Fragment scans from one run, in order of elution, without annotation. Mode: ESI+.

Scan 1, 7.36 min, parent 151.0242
151.0237 / 1000
81.0701 / 789
123.0806 / 762
109.0649 / 697
95.0857 / 653
109.1013 / 577
100.0244 / 519
67.0546 / 501
107.0858 / 445
105.0701 / 432

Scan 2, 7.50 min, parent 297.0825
283.0299 / 1000
267.0000 / 382
91.0577 / 216
73.0473 / 205
225.0432 / 144
281.0489 / 130
265.0211 / 97
109.1023 / 84
55.0546 / 79
65.9270 / 76

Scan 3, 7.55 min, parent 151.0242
151.0239 / 1000
109.0651 / 956
95.0858 / 843
81.0705 / 722
93.0701 / 659
105.0700 / 652
67.0548 / 647
128.0194 / 510
107.0861 / 388
123.0808 / 358

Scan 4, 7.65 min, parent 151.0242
151.0244 / 1000
123.0808 / 799
81.0704 / 746
109.0652 / 730
95.0860 / 659
93.0704 / 550
105.0704 / 457
105.0037 / 439
107.0857 / 425
128.0198 / 419

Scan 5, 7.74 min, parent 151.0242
81.0703 / 1000
151.0242 / 905
95.0859 / 833
93.0704 / 799
133.1012 / 782
128.0195 / 667
109.0649 / 622
105.0703 / 526
123.0803 / 511
123.1173 / 469

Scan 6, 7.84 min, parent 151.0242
128.0195 / 1000
151.0242 / 988
109.0649 / 937
81.0702 / 855
95.0859 / 758
105.0701 / 689
93.0703 / 683
109.1012 / 656
107.0858 / 495
123.0804 / 459

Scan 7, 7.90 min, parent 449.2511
215.0890 / 1000
449.2474 / 194
219.9218 / 109
219.9013 / 72
213.0740 / 69
359.2029 / 56

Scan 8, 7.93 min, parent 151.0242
109.0648 / 1000
151.0241 / 930
81.0704 / 930
95.0859 / 772
93.0703 / 724
128.0197 / 663
109.1013 / 636
105.0700 / 627
133.1015 / 577
123.0804 / 546

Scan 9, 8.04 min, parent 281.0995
266.9987 / 1000
281.0994 / 958
195.0626 / 705
73.0474 / 536
91.0578 / 433
220.1127 / 333
265.0185 / 218
225.0412 / 180
95.0862 / 122
184.8966 / 108

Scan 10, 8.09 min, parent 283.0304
268.9778 / 1000
266.9988 / 142
218.7223 / 132
69.0704 / 50

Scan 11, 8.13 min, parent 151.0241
81.0704 / 1000
151.0241 / 810
109.1013 / 657
109.0652 / 653
128.0191 / 639
105.0699 / 622
95.0858 / 474
67.0547 / 429
93.0701 / 399
100.0247 / 360

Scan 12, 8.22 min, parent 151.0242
151.0242 / 1000
128.0192 / 935
81.0704 / 786
95.0860 / 741
105.0702 / 677
109.0654 / 571
123.0804 / 415
67.0546 / 370
107.0862 / 368
123.1168 / 349

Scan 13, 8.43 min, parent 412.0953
329.0580 / 1000
343.0738 / 620
389.0783 / 436
371.0688 / 330
301.0629 / 217
353.0583 / 178
361.0838 / 177
315.0796 / 90
333.0543 / 71
357.0538 / 69

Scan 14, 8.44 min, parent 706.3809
74.0970 / 1000
317.1491 / 577
289.1544 / 334
229.1340 / 287
299.1385 / 286
257.1274 / 207
271.1436 / 194
224.1866 / 81
80.1110 / 57

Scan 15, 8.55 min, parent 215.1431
215.1451 / 1000
157.1013 / 797
185.1329 / 703
119.0858 / 597
145.1013 / 464
197.1327 / 455
143.0853 / 371
182.1093 / 275
170.1089 / 266
173.1327 / 206

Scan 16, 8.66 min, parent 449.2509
449.2514 / 1000
215.0888 / 457
303.3359 / 97
257.1518 / 79
228.8339 / 48
106.9006 / 39

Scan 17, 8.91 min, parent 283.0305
268.9779 / 1000
266.9992 / 118
95.0861 / 33

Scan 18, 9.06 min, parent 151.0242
81.0704 / 1000
93.0702 / 701
109.0651 / 681
123.1171 / 622
105.0703 / 605
95.0858 / 537
151.0248 / 490
109.1014 / 474
133.1021 / 450
128.0193 / 449

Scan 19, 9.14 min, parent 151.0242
95.0858 / 1000
151.0242 / 817
109.0649 / 809
81.0704 / 720
128.0194 / 713
109.1012 / 630
67.0548 / 546
123.0803 / 488
105.0697 / 487
107.0858 / 451

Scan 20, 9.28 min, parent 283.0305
268.9773 / 1000
266.9992 / 160
69.0703 / 49
274.1140 / 45
135.9686 / 42

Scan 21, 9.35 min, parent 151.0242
81.0705 / 1000
151.0248 / 934
109.1016 / 779
128.0195 / 774
95.0861 / 759
109.0654 / 751
105.0703 / 737
93.0702 / 561
133.1017 / 549
67.0551 / 536

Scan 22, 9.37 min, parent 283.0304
268.9775 / 1000
266.9998 / 154
219.1592 / 122
64.0895 / 40
130.0230 / 40

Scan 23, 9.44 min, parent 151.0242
81.0703 / 1000
95.0858 / 876
151.0242 / 791
123.0802 / 626
133.1008 / 619
93.0702 / 581
109.0649 / 578
109.1014 / 522
95.0494 / 460
107.0855 / 453

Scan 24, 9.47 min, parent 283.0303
268.9776 / 1000
267.0000 / 139
221.2760 / 67
57.0708 / 42

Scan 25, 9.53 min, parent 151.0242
81.0701 / 1000
109.0649 / 836
151.0242 / 789
95.0859 / 768
105.0702 / 666
133.1007 / 628
107.0861 / 556
128.0194 / 547
105.0033 / 388
123.0800 / 376

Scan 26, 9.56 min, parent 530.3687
74.0970 / 1000
57.0706 / 116
303.3232 / 79
82.0808 / 57
184.1708 / 55
318.2444 / 52
520.7722 / 51
83.8863 / 51
130.1057 / 49
306.7188 / 46

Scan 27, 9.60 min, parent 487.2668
215.0888 / 1000
487.2670 / 774
217.1027 / 284
295.1668 / 112
297.1819 / 86
303.3396 / 74
476.7840 / 54
281.3424 / 50
109.0650 / 47
98.8762 / 46

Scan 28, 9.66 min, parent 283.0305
268.9778 / 1000
266.9997 / 109
83.0869 / 53
69.0705 / 53
60.0145 / 40

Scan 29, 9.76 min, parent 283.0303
268.9776 / 1000
267.0000 / 106
93.0700 / 44
149.8739 / 33

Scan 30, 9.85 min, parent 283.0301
268.9777 / 1000
266.9973 / 76
83.0860 / 46
109.1008 / 36

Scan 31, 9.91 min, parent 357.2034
357.2032 / 1000
91.0577 / 201
73.0472 / 104
287.0074 / 61
255.8789 / 38

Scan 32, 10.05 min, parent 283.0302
268.9773 / 1000
267.0004 / 117
109.0649 / 73
264.2578 / 41
194.1205 / 38

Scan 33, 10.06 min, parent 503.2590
503.2575 / 1000
104.9926 / 775
323.1942 / 547
165.0136 / 213
303.3360 / 124
341.2041 / 124
299.0585 / 118
116.9921 / 117
135.0032 / 113
383.2141 / 91

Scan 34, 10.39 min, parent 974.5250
335.1665 / 1000
334.1625 / 765
353.1765 / 386
256.0754 / 313
233.9823 / 279
376.1679 / 217
215.9713 / 206
394.1806 / 175
332.1416 / 168
336.1739 / 168

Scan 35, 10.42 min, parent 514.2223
335.1665 / 1000
334.1653 / 697
353.1773 / 323
256.0754 / 251
55.9350 / 220
233.9823 / 186
215.9715 / 160
90.9481 / 139
185.9609 / 128
72.9377 / 125

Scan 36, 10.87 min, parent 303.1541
62.9824 / 1000
132.9872 / 567
88.9978 / 526
257.1282 / 330
303.1582 / 175
241.1529 / 170
285.1429 / 112
104.9926 / 78
81.0705 / 69
229.1327 / 65

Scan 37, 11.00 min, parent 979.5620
337.1820 / 1000
355.1926 / 814
397.2003 / 188
233.9817 / 147
336.1776 / 130
335.1654 / 125
396.1982 / 120
517.2429 / 115
215.9711 / 96
338.1855 / 78

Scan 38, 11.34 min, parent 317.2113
83.0497 / 1000
317.2085 / 551
235.1688 / 212
271.2055 / 204
163.1122 / 169
215.1431 / 98
197.1325 / 94
253.1937 / 92
107.0857 / 92
81.0702 / 86

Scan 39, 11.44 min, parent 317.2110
83.0496 / 1000
317.2096 / 666
271.2048 / 201
235.1698 / 180
163.1121 / 178
299.1998 / 141
121.1014 / 139
215.1435 / 136
253.1952 / 132
93.0704 / 109

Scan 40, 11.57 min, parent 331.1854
62.9824 / 1000
132.9873 / 580
88.9978 / 521
269.1844 / 162
313.1763 / 89
271.1640 / 62
243.1692 / 54
104.9922 / 48
219.2789 / 32

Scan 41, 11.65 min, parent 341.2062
341.2064 / 1000
91.0578 / 801
73.0474 / 490
62.9824 / 370
324.9877 / 98
91.0198 / 52
95.0864 / 52
323.1954 / 45
55.0748 / 41
57.0702 / 41

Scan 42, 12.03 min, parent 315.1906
315.1910 / 1000
85.0652 / 106
69.0703 / 99
187.1117 / 95
215.1427 / 59
220.2587 / 59
62.9822 / 49
81.0705 / 43
95.0857 / 43
107.0860 / 39

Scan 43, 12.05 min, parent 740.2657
74.0970 / 1000
57.0706 / 120
303.3205 / 117
541.9244 / 35
83.9136 / 32

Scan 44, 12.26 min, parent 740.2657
74.0970 / 1000
217.0250 / 146
57.0706 / 143
217.0504 / 43
303.3143 / 35

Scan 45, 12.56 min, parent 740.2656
74.0970 / 1000
57.0706 / 136
216.8454 / 115

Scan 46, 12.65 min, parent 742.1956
74.0970 / 1000
91.0578 / 227
167.0560 / 200
299.0626 / 169
57.0707 / 145
300.0610 / 131
73.0472 / 96
225.0422 / 73
359.0260 / 70
75.1001 / 51

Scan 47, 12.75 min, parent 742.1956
74.0970 / 1000
91.0578 / 237
299.0621 / 177
167.0551 / 176
300.0633 / 129
73.0476 / 127
57.0706 / 121
239.0945 / 69
303.3399 / 62
359.0282 / 53

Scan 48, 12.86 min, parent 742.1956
74.0970 / 1000
91.0578 / 225
299.0616 / 211
216.8644 / 182
167.0556 / 158
57.0706 / 135
73.0476 / 128
300.0629 / 119
359.0278 / 82
344.9750 / 59

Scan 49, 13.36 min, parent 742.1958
74.0970 / 1000
91.0578 / 224
299.0618 / 159
216.7814 / 132
57.0706 / 128
167.0556 / 126
73.0474 / 108
300.0628 / 105
216.7557 / 61
359.0275 / 53

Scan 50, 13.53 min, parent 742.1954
74.0970 / 1000
91.0577 / 202
57.0706 / 143
167.0551 / 132
299.0613 / 129
73.0474 / 125
300.0622 / 70
239.0940 / 55
149.0445 / 51
359.0272 / 48

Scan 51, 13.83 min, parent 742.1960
74.0970 / 1000
91.0579 / 177
216.8502 / 145
167.0547 / 143
299.0617 / 134
57.0706 / 127
300.0620 / 96
73.0473 / 81
239.0952 / 65
303.3228 / 60

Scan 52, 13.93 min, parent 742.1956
74.0970 / 1000
91.0578 / 207
299.0627 / 192
167.0550 / 137
57.0706 / 126
300.0612 / 99
73.0472 / 95
75.1001 / 68
225.0415 / 47
359.0260 / 39

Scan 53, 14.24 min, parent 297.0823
283.0302 / 1000
266.9994 / 349
91.0579 / 275
73.0475 / 201
281.0509 / 177
225.0429 / 132
69.0707 / 68
81.0706 / 54
265.0193 / 50
83.0859 / 45

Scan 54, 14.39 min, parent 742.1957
74.0970 / 1000
91.0578 / 200
167.0556 / 163
299.0615 / 158
57.0706 / 121
73.0475 / 114
300.0638 / 85
359.0291 / 64
75.1003 / 57
360.0279 / 49

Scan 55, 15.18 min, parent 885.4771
885.4765 / 1000
583.2525 / 694
329.0272 / 322
629.2366 / 250
270.9855 / 234
347.1942 / 88
303.3089 / 83
303.3463 / 81
591.2571 / 53
198.9631 / 47

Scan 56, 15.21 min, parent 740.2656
74.0970 / 1000
57.0706 / 141
303.3380 / 44
376.1603 / 42
152.1755 / 39
223.9492 / 35

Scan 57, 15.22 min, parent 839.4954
613.4799 / 1000
375.2498 / 141
226.9515 / 132
303.3205 / 80
158.9639 / 77
90.9768 / 74
613.0781 / 57
313.2720 / 50
201.1268 / 48
277.8522 / 45

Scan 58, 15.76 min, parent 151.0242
151.0241 / 1000
128.0196 / 915
146.0294 / 470
81.0703 / 453
109.9037 / 431
109.0650 / 364
105.0037 / 359
148.9768 / 346
95.0855 / 292
100.0240 / 254

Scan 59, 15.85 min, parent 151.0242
151.0237 / 1000
117.9659 / 784
128.0190 / 661
100.0245 / 647
109.0650 / 597
123.0805 / 570
81.0704 / 569
105.0034 / 550
107.0859 / 457
109.1017 / 421

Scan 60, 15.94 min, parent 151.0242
151.0245 / 1000
128.0195 / 676
109.0651 / 634
81.0704 / 468
91.9042 / 347
123.0810 / 346
118.0357 / 345
64.0347 / 326
148.9770 / 315
115.0950 / 314

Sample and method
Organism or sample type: Synechocystis sp. PCC 6803 substr. GT-T
MS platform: Q Exactive HF
This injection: setting: shaking flask culture; extract: solid phase extraction; material: culture supernatant
Project: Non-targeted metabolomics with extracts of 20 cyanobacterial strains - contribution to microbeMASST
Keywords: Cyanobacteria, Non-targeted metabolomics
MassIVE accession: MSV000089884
